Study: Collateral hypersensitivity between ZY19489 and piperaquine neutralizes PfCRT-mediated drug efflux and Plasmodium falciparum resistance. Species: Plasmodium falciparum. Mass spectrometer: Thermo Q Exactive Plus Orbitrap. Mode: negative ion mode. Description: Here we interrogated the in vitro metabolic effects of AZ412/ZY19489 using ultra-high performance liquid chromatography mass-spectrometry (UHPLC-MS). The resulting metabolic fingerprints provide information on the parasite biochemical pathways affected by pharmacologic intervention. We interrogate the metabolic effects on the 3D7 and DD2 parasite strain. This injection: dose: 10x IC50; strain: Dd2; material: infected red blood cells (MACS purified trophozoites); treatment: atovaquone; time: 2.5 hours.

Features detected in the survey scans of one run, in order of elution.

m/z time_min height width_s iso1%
110.985 8.27 1.4e5 8 -
229.012 8.31 2.3e5 22 -
247.094 8.34 2.8e5 6 9
325.116 8.34 7.7e4 8 -
178.973 8.36 1.0e5 33 -
175.098 8.38 1.4e5 79 -
199.018 8.42 9.6e4 70 -
153.018 8.43 7.3e4 43 -
176.037 8.45 4.0e5 98 7
198.022 8.45 8.8e4 70 -
158.082 8.46 1.3e5 108 -
205.053 8.46 8.1e4 79 -
133.051 8.47 1.1e5 8 -
174.046 8.47 1.1e5 76 -
217.083 8.48 8.0e4 6 -
146.027 8.49 8.3e4 108 -
119.035 8.52 2.0e5 8 -
328.059 8.61 3.2e5 9 11
160.061 8.61 8.7e4 8 -
613.161 8.62 1.5e5 6 20
404.054 8.63 1.0e5 8 -
119.035 8.70 1.8e5 10 -
150.056 8.76 7.8e4 83 -
159.011 8.77 1.3e5 100 -
151.020 8.77 1.3e5 59 -
171.006 8.77 8.9e4 12 -
260.187 8.78 7.0e4 369 -
175.042 8.79 4.9e5 70 5
197.022 8.79 1.2e5 70 -
161.026 8.80 7.6e4 27 -
171.103 8.81 4.1e5 464 -
259.022 8.81 8.7e4 14 -
212.166 8.82 2.5e5 321 -
135.045 8.84 3.8e5 106 -
150.023 8.86 9.7e4 69 -
219.087 8.88 2.7e5 91 10
142.020 8.89 1.4e5 92 -
99.045 8.96 1.1e5 99 -
159.066 8.99 1.4e5 92 -
196.026 8.99 1.2e5 69 -
130.051 9.03 8.7e4 10 -
184.002 9.10 2.3e5 15 -
141.092 9.11 4.5e5 105 -
171.139 9.11 1.2e5 293 -
143.108 9.11 8.9e4 111 -
105.017 9.16 1.7e5 54 -
104.021 9.16 8.0e4 54 -
157.123 9.17 1.6e5 287 -
223.020 9.17 1.3e5 69 -
185.155 9.18 9.3e4 319 -
326.234 9.19 1.2e5 356 -
143.991 9.26 3.3e5 9 -
159.965 9.27 7.8e4 8 -
124.984 9.28 6.3e5 7 -
161.914 9.28 8.6e4 8 -
243.899 9.29 1.4e5 9 -
225.927 9.29 8.7e4 6 -
231.943 9.29 6.9e4 7 -
111.020 9.33 9.3e4 9 -
155.010 9.34 1.6e5 7 9
155.011 9.42 8.7e4 15 -
127.001 9.44 3.0e5 16 -
105.017 9.44 1.8e5 10 -
133.031 9.45 8.6e4 11 -
249.055 9.47 8.8e4 8 -
151.020 9.48 9.1e4 14 -
150.023 9.48 7.3e4 12 -
204.124 9.48 7.1e4 148 -
100.934 9.48 7.1e4 10 -
175.042 9.49 3.1e5 30 -
140.108 9.49 9.6e4 203 -
174.046 9.49 8.0e4 30 -
197.023 9.49 7.6e4 30 -
87.009 9.50 2.8e5 10 -
100.040 9.50 2.6e5 75 -
85.029 9.50 1.3e5 50 -
177.021 9.50 8.8e4 16 -
104.021 9.50 8.6e4 10 -
322.045 9.51 5.0e5 12 10
308.208 9.51 1.2e5 128 -
115.021 9.51 8.0e4 13 -
196.026 9.51 7.9e4 30 -
218.140 9.62 5.3e5 14 -
259.023 9.67 1.1e5 20 -
218.140 9.87 5.8e5 6 -
993.658 9.89 2.1e5 7 86
662.604 9.90 5.2e5 7 9
540.054 9.90 4.7e5 8 15
694.129 9.91 2.8e5 8 24
744.106 9.91 1.1e5 12 -
692.114 9.91 8.9e4 8 27
157.087 9.92 4.8e5 22 -
698.080 9.92 6.9e4 11 -
280.177 9.96 9.6e4 157 -
364.119 9.99 8.2e4 8 14
322.187 10.03 7.6e4 202 -
218.140 10.04 6.1e5 13 -
214.182 10.14 5.7e5 29 -
218.140 10.15 5.4e5 3 -
168.991 10.15 1.2e5 17 -
